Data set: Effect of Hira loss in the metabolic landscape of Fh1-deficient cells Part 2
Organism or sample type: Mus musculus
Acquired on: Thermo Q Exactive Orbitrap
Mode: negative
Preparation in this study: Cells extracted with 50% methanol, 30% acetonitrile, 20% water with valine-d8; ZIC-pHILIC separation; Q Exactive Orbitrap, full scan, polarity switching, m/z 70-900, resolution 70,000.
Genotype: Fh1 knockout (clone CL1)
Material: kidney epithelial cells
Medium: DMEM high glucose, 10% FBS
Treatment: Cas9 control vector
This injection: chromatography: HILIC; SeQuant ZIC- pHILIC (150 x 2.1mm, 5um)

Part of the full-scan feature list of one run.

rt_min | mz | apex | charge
10.37 | 145.073 | 3.3e5 | -
10.37 | 213.079 | 3.1e5 | -
10.37 | 74.991 | 1.9e5 | -
10.37 | 509.100 | 1.6e5 | -
10.37 | 126.039 | 9.9e4 | -
10.39 | 145.045 | 7.5e5 | -
10.39 | 239.140 | 6.7e5 | -
10.39 | 188.068 | 5.7e5 | -
10.39 | 248.033 | 3.3e5 | -
10.39 | 607.228 | 2.5e5 | 1
10.39 | 567.238 | 2.3e5 | -
10.39 | 200.997 | 1.3e5 | -
10.39 | 148.044 | 1.0e5 | -
10.41 | 84.009 | 5.9e5 | -
10.41 | 236.174 | 4.3e5 | -
10.41 | 144.111 | 2.4e5 | -
10.41 | 145.112 | 2.0e5 | -
10.41 | 95.025 | 1.6e5 | -
10.41 | 460.172 | 1.1e5 | -
10.41 | 199.098 | 1.1e5 | -
10.41 | 149.061 | 9.5e4 | -
10.41 | 182.987 | 8.0e4 | -
10.44 | 113.036 | 9.1e5 | -
10.44 | 114.020 | 6.8e5 | -
10.44 | 265.021 | 6.7e5 | -
10.44 | 308.058 | 4.1e5 | -
10.44 | 433.072 | 2.0e5 | -
10.44 | 476.109 | 2.0e5 | -
10.44 | 188.104 | 1.6e5 | -
10.44 | 230.022 | 1.3e5 | -
10.46 | 277.115 | 5.8e5 | -
10.46 | 299.097 | 5.3e5 | -
10.46 | 145.079 | 3.9e5 | -
10.46 | 342.135 | 1.8e5 | -
10.46 | 322.114 | 1.6e5 | -
10.46 | 174.077 | 9.8e4 | -
10.46 | 208.058 | 8.2e4 | -
10.48 | 487.179 | 2.7e5 | -
10.48 | 467.148 | 1.2e5 | -
10.48 | 644.161 | 9.8e4 | -
10.48 | 230.039 | 9.5e4 | -
10.48 | 219.167 | 8.9e4 | -
10.50 | 193.035 | 1.6e5 | -
10.50 | 130.096 | 1.3e5 | -
10.52 | 319.027 | 3.7e5 | -
10.52 | 93.019 | 1.2e5 | -
10.54 | 85.030 | 5.5e5 | -
10.54 | 417.107 | 2.1e5 | -
10.54 | 439.088 | 2.0e5 | -
10.54 | 335.095 | 1.8e5 | -
10.54 | 219.164 | 1.2e5 | -
10.54 | 369.014 | 1.1e5 | -
10.54 | 204.034 | 1.0e5 | -
10.56 | 138.020 | 8.3e5 | -
10.56 | 271.037 | 5.0e5 | 1
10.56 | 460.144 | 3.1e5 | 1
10.56 | 482.125 | 2.5e5 | 1
10.56 | 168.050 | 2.4e5 | -
10.56 | 374.070 | 8.4e4 | -
10.56 | 650.177 | 8.4e4 | -
10.56 | 390.997 | 7.8e4 | -
10.56 | 126.056 | 7.7e4 | -
10.58 | 112.052 | 4.2e5 | -
10.58 | 74.025 | 2.6e5 | -
10.58 | 334.106 | 2.2e5 | -
10.58 | 215.067 | 1.4e5 | -
10.58 | 521.100 | 1.2e5 | -
10.58 | 207.036 | 1.2e5 | -
10.58 | 266.088 | 8.5e4 | -
10.60 | 171.078 | 6.1e5 | -
10.60 | 499.118 | 4.3e5 | 1
10.60 | 98.967 | 3.6e5 | -
10.60 | 328.982 | 8.8e4 | -
10.62 | 347.032 | 3.3e5 | -
10.62 | 330.980 | 1.1e5 | -
10.62 | 189.041 | 1.0e5 | -
10.65 | 220.029 | 4.4e5 | -
10.65 | 231.045 | 1.6e5 | -
10.65 | 407.124 | 1.0e5 | -
10.65 | 250.053 | 9.8e4 | -
10.65 | 120.013 | 9.8e4 | -
10.65 | 201.041 | 9.5e4 | -
10.65 | 206.047 | 8.1e4 | -
10.65 | 299.025 | 8.1e4 | -
10.67 | 140.072 | 9.5e5 | -
10.67 | 309.110 | 8.2e5 | 1
10.67 | 686.101 | 7.5e5 | 1
10.67 | 147.030 | 5.6e5 | -
10.67 | 194.906 | 3.4e5 | -
10.67 | 80.917 | 2.5e5 | -
10.67 | 596.119 | 2.4e5 | -
10.67 | 376.119 | 1.9e5 | -
10.67 | 875.208 | 1.7e5 | 1
10.67 | 175.061 | 1.6e5 | -
10.67 | 142.051 | 1.5e5 | -
10.67 | 111.009 | 1.4e5 | -
10.67 | 170.082 | 1.2e5 | -
10.67 | 897.190 | 1.2e5 | -
10.67 | 135.030 | 1.2e5 | -
10.67 | 366.106 | 1.1e5 | -
10.67 | 202.018 | 1.0e5 | -
10.67 | 404.105 | 7.4e4 | -
10.69 | 285.135 | 6.3e5 | 1
10.69 | 139.007 | 3.4e5 | -
10.69 | 238.109 | 3.3e5 | -
10.69 | 116.929 | 3.2e5 | -
10.69 | 164.035 | 3.1e5 | -
10.69 | 434.135 | 3.0e5 | -
10.69 | 78.919 | 2.9e5 | -
10.69 | 424.034 | 2.1e5 | -
10.69 | 201.077 | 1.7e5 | -
10.69 | 152.002 | 1.7e5 | -
10.69 | 187.061 | 1.7e5 | -
10.69 | 96.960 | 1.7e5 | -
10.69 | 557.144 | 1.6e5 | -
10.69 | 333.060 | 1.6e5 | -
10.69 | 265.148 | 1.6e5 | -
10.69 | 73.794 | 1.5e5 | -
10.69 | 215.093 | 1.5e5 | -
10.69 | 243.088 | 1.4e5 | -
10.69 | 307.034 | 1.3e5 | -
10.69 | 217.048 | 1.3e5 | -
10.69 | 261.055 | 1.2e5 | -
10.69 | 73.793 | 1.2e5 | -
10.69 | 215.033 | 1.2e5 | -
10.69 | 259.057 | 1.2e5 | -
10.69 | 444.034 | 1.2e5 | -
10.69 | 359.122 | 1.1e5 | -
10.69 | 282.065 | 1.0e5 | -
10.69 | 245.103 | 9.9e4 | -
10.69 | 444.200 | 9.8e4 | -
10.69 | 327.077 | 9.8e4 | -
10.69 | 174.947 | 9.6e4 | -
10.69 | 293.079 | 9.3e4 | -
10.69 | 326.125 | 9.0e4 | -
10.69 | 76.970 | 8.7e4 | -
10.69 | 307.167 | 8.4e4 | -
10.69 | 211.061 | 7.9e4 | -
10.71 | 331.556 | 7.7e5 | 2
10.71 | 188.093 | 4.7e5 | -
10.71 | 157.051 | 4.3e5 | -
10.71 | 321.131 | 3.8e5 | -
10.71 | 277.050 | 3.6e5 | -
10.71 | 329.124 | 2.8e5 | -
10.71 | 173.045 | 2.6e5 | -
10.71 | 241.145 | 2.4e5 | -
10.71 | 211.001 | 2.2e5 | -
10.71 | 215.056 | 2.2e5 | -
10.71 | 331.072 | 2.0e5 | -
10.71 | 244.119 | 1.9e5 | -
10.71 | 216.088 | 1.8e5 | -
10.71 | 154.037 | 1.5e5 | -
10.71 | 342.168 | 1.3e5 | -
10.71 | 227.093 | 1.3e5 | -
10.71 | 166.018 | 1.3e5 | -
10.71 | 95.976 | 1.2e5 | -
10.71 | 386.183 | 1.1e5 | -
10.71 | 330.077 | 9.8e4 | -
10.71 | 104.029 | 9.8e4 | -
10.71 | 223.109 | 9.6e4 | -
10.71 | 246.057 | 8.3e4 | -
10.71 | 202.072 | 8.0e4 | -
10.71 | 131.071 | 7.9e4 | -
10.71 | 224.093 | 7.8e4 | -
10.71 | 133.014 | 7.4e4 | -
10.73 | 293.176 | 5.9e5 | 1
10.73 | 72.009 | 4.2e5 | -
10.73 | 284.099 | 3.2e5 | -
10.73 | 286.115 | 2.9e5 | -
10.73 | 315.123 | 2.9e5 | -
10.73 | 242.104 | 2.7e5 | -
10.73 | 231.060 | 2.6e5 | -
10.73 | 278.001 | 2.5e5 | -
10.73 | 106.040 | 2.3e5 | -
10.73 | 324.094 | 2.2e5 | -
10.73 | 189.077 | 1.9e5 | -
10.73 | 446.152 | 1.8e5 | -
10.73 | 202.012 | 1.8e5 | -
10.73 | 556.140 | 1.7e5 | -
10.73 | 143.035 | 1.7e5 | -
10.73 | 226.109 | 1.6e5 | -
10.73 | 102.020 | 1.6e5 | -
10.73 | 593.145 | 1.4e5 | -
10.73 | 104.041 | 1.3e5 | -
10.73 | 303.146 | 1.2e5 | -
10.73 | 95.980 | 1.2e5 | -
10.73 | 539.147 | 1.1e5 | -
10.73 | 125.900 | 9.6e4 | -
10.73 | 223.029 | 8.7e4 | -
10.73 | 873.191 | 8.7e4 | -
10.73 | 760.080 | 8.4e4 | -
10.73 | 262.145 | 8.3e4 | -
10.73 | 216.067 | 8.2e4 | -
10.73 | 808.172 | 8.0e4 | -
10.75 | 404.054 | 7.4e5 | 1
10.75 | 217.064 | 4.3e5 | -
10.75 | 104.039 | 2.7e5 | -
10.75 | 209.078 | 2.2e5 | -
10.75 | 767.146 | 2.1e5 | -
10.75 | 310.130 | 1.7e5 | -
10.75 | 120.046 | 1.6e5 | -
10.75 | 104.025 | 1.5e5 | -
10.75 | 217.083 | 1.3e5 | -
10.75 | 306.038 | 1.3e5 | -
10.75 | 240.144 | 1.1e5 | -
10.75 | 229.072 | 1.0e5 | -
10.75 | 187.098 | 9.4e4 | -
10.75 | 403.061 | 8.6e4 | -
10.77 | 305.045 | 8.9e5 | -
10.77 | 517.165 | 5.3e5 | -
10.77 | 96.009 | 4.9e5 | -
10.77 | 153.036 | 2.3e5 | -
10.77 | 297.047 | 1.7e5 | -
10.77 | 684.084 | 1.2e5 | -
10.77 | 318.077 | 1.1e5 | -
10.77 | 369.073 | 1.1e5 | -
10.77 | 141.075 | 1.0e5 | -
10.79 | 304.061 | 5.3e5 | -
10.79 | 288.067 | 4.6e5 | 1
10.79 | 388.001 | 4.2e5 | -
10.79 | 386.004 | 4.1e5 | -
10.79 | 321.088 | 3.4e5 | -
10.79 | 406.002 | 3.2e5 | -
10.79 | 343.995 | 2.0e5 | -
10.79 | 87.055 | 1.1e5 | -
10.81 | 76.521 | 8.5e5 | -
10.81 | 254.079 | 2.2e5 | -
10.81 | 160.007 | 1.9e5 | -
10.81 | 143.046 | 1.5e5 | -
10.81 | 135.541 | 1.2e5 | -
10.81 | 73.570 | 1.1e5 | -
10.81 | 143.044 | 9.3e4 | -
10.81 | 306.514 | 8.4e4 | -
10.81 | 73.569 | 7.8e4 | -
10.83 | 129.541 | 2.0e5 | -
10.83 | 824.250 | 2.0e5 | 1
10.83 | 141.092 | 1.8e5 | -
10.83 | 245.078 | 1.7e5 | -
10.83 | 248.024 | 1.5e5 | -
10.83 | 329.062 | 1.5e5 | -
10.83 | 260.089 | 1.4e5 | -
10.83 | 210.089 | 1.4e5 | -
10.83 | 478.081 | 1.1e5 | -
10.85 | 306.128 | 5.2e5 | -
10.85 | 305.931 | 3.2e5 | -
10.85 | 153.533 | 2.0e5 | -
10.85 | 228.099 | 1.7e5 | -
10.85 | 197.057 | 1.5e5 | -
10.85 | 93.019 | 1.5e5 | -
10.85 | 179.046 | 1.3e5 | -
10.85 | 153.067 | 1.3e5 | -
10.85 | 94.030 | 1.1e5 | -
10.85 | 185.057 | 1.0e5 | -
10.87 | 306.048 | 6.8e5 | -
10.87 | 306.111 | 3.2e5 | -
10.87 | 177.034 | 2.1e5 | -
10.87 | 273.093 | 1.8e5 | -
10.87 | 86.025 | 1.8e5 | -
10.87 | 338.067 | 1.1e5 | -
10.89 | 306.132 | 6.0e5 | -
10.89 | 306.015 | 4.1e5 | -
10.89 | 121.041 | 3.4e5 | -
10.89 | 306.116 | 2.9e5 | -
10.89 | 306.033 | 2.7e5 | -
10.89 | 262.087 | 2.3e5 | -
10.89 | 309.040 | 8.7e4 | -
10.92 | 809.157 | 3.7e5 | 1
10.92 | 431.092 | 3.3e5 | -
10.92 | 78.959 | 2.0e5 | -
10.92 | 124.007 | 1.8e5 | -
10.92 | 225.099 | 1.5e5 | -
10.92 | 127.040 | 1.3e5 | -
10.92 | 135.082 | 1.3e5 | -
10.92 | 169.066 | 1.1e5 | -
10.92 | 194.082 | 1.0e5 | -
10.92 | 611.145 | 8.9e4 | -
10.94 | 418.070 | 5.9e5 | 1
10.94 | 146.064 | 4.7e5 | -
10.94 | 146.025 | 3.4e5 | -
10.94 | 146.035 | 2.3e5 | -
10.94 | 257.078 | 1.8e5 | -
10.94 | 877.159 | 1.2e5 | -
10.94 | 111.045 | 1.1e5 | -
10.96 | 110.985 | 8.0e5 | -
10.96 | 84.009 | 6.5e5 | -
10.96 | 543.115 | 3.5e5 | -
10.96 | 295.094 | 3.0e5 | 1
10.96 | 258.039 | 2.7e5 | -
10.96 | 361.102 | 1.9e5 | -
10.96 | 850.199 | 1.6e5 | -
10.96 | 188.963 | 1.5e5 | -
10.96 | 429.105 | 1.5e5 | -
10.96 | 425.137 | 9.8e4 | -
10.96 | 518.167 | 9.4e4 | -
10.98 | 275.089 | 7.8e5 | 1
10.98 | 244.023 | 1.6e5 | -
10.98 | 383.084 | 1.4e5 | -
10.98 | 94.038 | 1.4e5 | -
10.98 | 144.067 | 1.2e5 | -
10.98 | 828.219 | 1.0e5 | -
10.98 | 732.222 | 9.0e4 | -
11.00 | 315.081 | 6.0e5 | 1
11.00 | 168.028 | 5.6e5 | -
11.00 | 147.043 | 5.1e5 | -
11.00 | 357.134 | 4.4e5 | -
11.00 | 293.100 | 4.0e5 | -
11.00 | 306.026 | 3.9e5 | -
11.00 | 260.024 | 2.0e5 | -
11.00 | 207.103 | 1.9e5 | -
11.00 | 99.045 | 1.8e5 | -
11.00 | 245.971 | 1.6e5 | -
11.00 | 140.035 | 8.8e4 | -
11.00 | 183.971 | 8.6e4 | -
11.02 | 475.113 | 4.4e5 | -
11.02 | 146.067 | 2.2e5 | -
11.02 | 82.030 | 1.3e5 | -
11.02 | 169.123 | 9.7e4 | -
11.02 | 846.233 | 8.8e4 | -
11.04 | 188.056 | 6.4e5 | -
11.04 | 74.025 | 6.3e5 | -
11.04 | 80.965 | 3.9e5 | -
11.04 | 187.072 | 2.0e5 | -
11.04 | 538.147 | 2.0e5 | -
11.04 | 267.072 | 1.8e5 | -
11.04 | 539.147 | 1.4e5 | -
11.04 | 657.125 | 1.3e5 | -
11.04 | 246.017 | 1.3e5 | -
11.04 | 497.094 | 1.2e5 | -
11.04 | 146.013 | 8.3e4 | -
11.04 | 232.060 | 8.1e4 | -
11.06 | 488.163 | 8.0e5 | 1
11.06 | 85.030 | 5.5e5 | -
11.06 | 307.115 | 4.9e5 | -
11.06 | 153.036 | 1.4e5 | -
11.06 | 343.125 | 1.2e5 | -
11.08 | 155.071 | 1.1e5 | -
11.08 | 219.167 | 9.4e4 | -
11.08 | 187.061 | 9.2e4 | -
11.10 | 73.030 | 6.4e5 | -
11.10 | 796.228 | 4.4e5 | 1
11.10 | 818.209 | 1.4e5 | -
11.10 | 351.094 | 8.4e4 | -
11.12 | 174.088 | 6.7e5 | -
11.12 | 329.112 | 3.1e5 | -
11.12 | 116.080 | 2.5e5 | -
11.12 | 243.062 | 2.2e5 | -
11.14 | 131.083 | 4.5e5 | -
11.14 | 95.962 | 3.9e5 | -
11.14 | 344.006 | 1.2e5 | -
11.14 | 262.070 | 1.1e5 | -
11.14 | 175.061 | 9.7e4 | -
11.14 | 357.155 | 7.8e4 | -
11.16 | 104.035 | 5.6e5 | -
11.16 | 101.024 | 4.4e5 | -
11.16 | 304.115 | 3.8e5 | 1
11.16 | 180.067 | 9.0e4 | -
11.18 | 672.210 | 3.1e5 | 1
11.18 | 855.276 | 2.8e5 | 1
11.18 | 138.980 | 1.6e5 | -
11.18 | 191.129 | 1.2e5 | -
11.18 | 254.698 | 7.7e4 | -
11.21 | 154.028 | 3.0e5 | -
11.21 | 96.973 | 1.5e5 | -
11.21 | 156.067 | 1.5e5 | -
11.21 | 695.245 | 1.4e5 | -
11.21 | 153.072 | 9.1e4 | -
11.21 | 136.040 | 7.7e4 | -
11.23 | 94.981 | 9.3e5 | -
11.23 | 382.551 | 8.4e5 | 2
11.23 | 95.962 | 8.0e5 | 1
11.23 | 242.080 | 6.3e5 | -
11.23 | 365.125 | 6.0e5 | 1
11.23 | 226.049 | 5.8e5 | 1
11.23 | 731.258 | 5.5e5 | 1
11.23 | 766.109 | 5.0e5 | 1
11.23 | 200.069 | 2.9e5 | -
11.23 | 218.036 | 2.8e5 | -
11.23 | 98.974 | 2.2e5 | -
11.23 | 229.059 | 2.0e5 | -
11.23 | 96.966 | 1.3e5 | -
11.23 | 793.260 | 1.2e5 | -
11.23 | 576.213 | 1.2e5 | -
11.23 | 890.309 | 1.1e5 | -
11.23 | 445.092 | 9.8e4 | -
11.23 | 753.240 | 9.8e4 | -
11.23 | 219.103 | 8.0e4 | -
11.23 | 411.131 | 7.8e4 | -
11.25 | 115.004 | 4.9e5 | -
11.25 | 160.061 | 3.5e5 | -
11.25 | 166.027 | 1.2e5 | -
11.25 | 225.065 | 1.2e5 | -
11.25 | 164.012 | 1.1e5 | -
11.25 | 681.230 | 9.9e4 | -
11.25 | 170.028 | 9.7e4 | -
11.25 | 144.975 | 9.5e4 | -
11.25 | 220.033 | 8.3e4 | -
11.25 | 118.952 | 8.1e4 | -
11.27 | 291.084 | 5.0e5 | 1
11.27 | 329.031 | 3.1e5 | -
11.27 | 349.121 | 2.3e5 | -
